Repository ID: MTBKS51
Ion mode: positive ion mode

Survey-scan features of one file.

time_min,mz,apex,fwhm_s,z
0.71,146.162,2.2e2,7,1
0.71,128.017,1.9e2,5,-
0.71,656.844,1.7e2,3,1
0.72,223.982,5.6e2,4,-
0.72,200.967,4.0e2,4,-
0.72,198.935,3.9e2,4,1
0.72,640.869,3.7e2,3,1
0.72,111.008,3.3e2,4,-
0.72,638.868,3.1e2,3,-
0.72,112.005,3.0e2,5,-
0.72,639.875,2.5e2,3,-
0.72,382.917,2.3e2,3,-
0.72,426.888,1.9e2,4,-
0.72,114.986,1.8e2,4,-
0.72,384.917,1.8e2,3,-
0.72,268.942,1.7e2,4,-
0.72,125.985,1.7e2,4,-
0.73,225.983,2.1e2,4,-
0.73,224.986,1.9e2,4,-
0.74,182.959,3.5e2,4,-
0.74,114.098,3.9e2,2,-
0.74,131.125,3.5e2,4,-
0.76,320.858,9.1e2,2,-
0.79,290.839,2.8e3,3,-
0.79,206.877,1.6e3,3,-
0.79,292.841,9.0e2,4,-
0.79,632.638,7.5e2,2,-
0.79,542.718,7.2e2,3,-
0.79,716.598,7.1e2,2,-
0.79,458.759,6.2e2,4,-
0.79,464.715,5.5e2,2,-
0.79,208.881,5.3e2,4,-
0.79,548.678,5.3e2,2,-
0.79,634.637,4.7e2,2,-
0.79,800.556,4.4e2,3,-
0.79,382.756,4.2e2,2,-
0.79,544.718,4.1e2,3,-
0.79,884.515,3.4e2,3,-
0.79,460.757,2.8e2,2,-
0.79,974.445,2.3e2,2,-
0.79,720.592,2.1e2,5,-
0.79,124.921,2.1e2,4,-
0.79,122.920,1.1e3,4,-
0.79,708.582,1.8e2,3,-
0.80,706.578,2.5e2,2,-
0.81,208.967,1.2e3,2,-
0.81,112.892,7.1e2,2,-
0.81,181.958,6.0e2,2,-
0.81,114.891,3.3e2,2,-
0.81,210.968,2.3e2,2,-
0.82,222.982,1.6e3,2,-
0.82,251.024,1.5e3,2,-
0.82,253.025,2.7e2,2,-
0.83,175.109,2.1e3,3,-
0.83,213.069,6.4e2,2,-
0.83,323.932,5.9e2,2,-
0.83,176.118,3.0e2,2,-
0.83,222.024,2.1e2,2,-
0.84,240.861,6.9e2,2,-
0.84,644.657,6.9e2,2,-
0.84,139.912,5.3e2,3,-
0.84,543.710,5.2e2,2,-
0.84,341.809,5.0e2,2,-
0.84,646.657,3.9e2,2,-
0.84,515.693,2.8e2,2,-
0.84,545.707,2.6e2,2,-
0.85,104.097,6.7e2,4,-
0.86,219.022,2.2e2,3,-
0.87,159.073,2.0e2,3,-
0.88,214.056,2.1e2,3,-
0.89,455.103,7.8e2,3,1
0.90,263.009,5.7e2,10,1
0.91,147.072,5.8e2,8,-
0.91,148.057,5.6e2,6,-
0.91,490.167,3.8e2,4,-
0.91,778.056,3.2e2,5,1
0.91,543.119,2.9e2,4,-
0.91,191.100,1.7e2,3,-
0.92,280.078,1.7e3,3,-
0.92,116.060,1.3e3,3,-
0.92,244.085,7.6e2,3,1
0.92,458.175,5.6e2,2,-
0.92,590.157,5.2e2,2,-
0.92,513.050,4.9e2,3,-
0.92,397.988,4.3e2,4,-
0.92,639.109,3.5e2,2,-
0.92,395.140,2.8e2,2,-
0.92,117.070,2.4e2,3,-
0.92,360.033,2.2e2,2,-
0.93,318.029,1.4e3,5,-
0.93,381.067,1.3e3,9,1
0.93,118.028,1.1e3,3,1
0.93,677.061,5.4e2,3,-
0.93,1023.134,3.0e2,3,1
0.93,757.025,2.8e2,3,-
0.93,972.175,2.8e2,2,1
0.93,320.034,2.6e2,6,-
0.93,641.081,2.4e2,4,-
0.93,482.097,2.4e2,3,1
0.93,319.038,2.3e2,5,-
